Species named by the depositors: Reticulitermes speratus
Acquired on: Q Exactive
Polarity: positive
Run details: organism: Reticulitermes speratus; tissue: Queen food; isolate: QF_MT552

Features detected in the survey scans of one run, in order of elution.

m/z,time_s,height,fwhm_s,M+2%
315.9961,662,7.3e4,59,-
304.1989,662,5.7e4,27,-
355.8764,662,4.8e4,17,-
327.9190,662,4.5e4,19,-
459.2627,664,8.2e4,9,-
247.2418,664,6.8e4,9,-
478.3015,664,4.6e4,104,-
404.8162,666,2.1e5,25,-
287.8885,666,1.6e5,29,-
342.9675,666,6.4e4,13,-
324.2898,666,6.1e4,21,-
476.2495,666,4.3e4,52,-
318.9435,668,1.4e5,21,-
331.9738,668,1.3e5,21,-
370.3316,670,1.0e5,8,-
298.3469,670,5.9e4,11,-
304.2819,672,4.9e4,39,-
362.2899,674,7.9e4,8,-
327.2526,674,5.3e4,12,-
504.2808,674,4.9e4,113,-
513.8430,677,2.3e5,8,-
359.9470,677,1.5e5,10,-
527.8588,677,1.3e5,12,-
287.2380,677,5.7e4,16,-
276.1210,677,5.1e4,102,-
545.8689,679,2.3e5,8,-
555.8537,679,2.0e5,16,-
378.9779,679,1.5e5,10,-
350.9465,679,9.2e4,10,-
336.9308,679,7.9e4,10,-
354.9321,679,5.3e4,29,-
287.2085,679,4.7e4,14,-
302.3057,680,5.6e4,8,-
398.2324,682,2.8e5,8,-
304.2923,682,4.8e4,39,-
534.3276,684,4.7e4,209,-
364.9862,684,4.3e4,66,-
355.2843,687,2.3e5,12,-
395.2768,687,6.3e4,8,-
343.1646,689,4.3e4,56,-
297.2426,690,7.1e4,22,-
394.2068,690,4.4e4,264,-
404.8162,693,1.6e5,24,-
287.8886,693,1.5e5,24,-
318.9435,693,1.5e5,18,-
271.9165,693,1.3e5,27,-
326.9201,693,6.8e4,18,-
315.9960,693,5.8e4,34,-
329.9179,693,4.6e4,12,-
339.9039,693,4.5e4,43,-
520.3372,695,9.2e4,18,-
415.2378,697,1.4e5,8,-
396.2071,697,8.0e4,8,-
370.2950,697,4.2e4,14,-
357.3000,701,2.0e5,12,-
392.3370,701,1.6e5,8,-
486.3796,701,4.3e4,34,-
332.9593,703,2.8e5,10,-
304.1860,703,1.0e5,42,-
375.8630,703,4.7e4,16,-
402.8211,703,4.7e4,18,-
311.2940,707,5.5e4,12,-
287.2048,709,6.5e4,16,-
343.1742,711,4.5e4,119,-
390.2487,713,4.3e4,127,-
584.4364,715,7.7e4,10,-
304.3151,717,7.2e4,12,-
400.3420,717,4.5e4,40,-
504.3241,719,2.8e5,10,-
287.2381,719,6.3e4,47,-
328.9149,721,2.3e5,14,-
261.9587,721,4.2e4,12,-
527.8589,723,1.3e5,12,-
378.9778,723,1.1e5,8,-
373.2948,723,1.1e5,10,-
304.1983,727,1.0e5,14,-
540.4106,727,8.6e4,10,-
368.3158,727,7.2e4,10,-
278.2477,727,6.3e4,8,-
402.3580,727,5.7e4,18,-
329.0404,727,4.7e4,97,-
304.2925,727,4.6e4,69,-
232.0060,727,4.4e4,133,-
334.3103,730,1.4e5,10,-
390.3215,730,1.4e5,10,-
304.2767,730,7.8e4,67,-
524.3070,730,4.8e4,59,-
233.0709,730,4.2e4,180,-
555.8539,732,2.9e5,12,-
527.8592,732,2.6e5,8,-
359.9468,732,1.4e5,8,-
336.9309,732,6.7e4,47,-
354.9322,732,4.2e4,31,-
269.0629,734,4.3e4,277,-
237.0913,736,1.8e5,654,-
372.3473,736,1.0e5,10,-
422.2899,736,1.0e5,11,-
265.1953,736,5.9e4,156,-
401.7639,736,4.3e4,31,-
392.1916,736,4.2e4,19,-
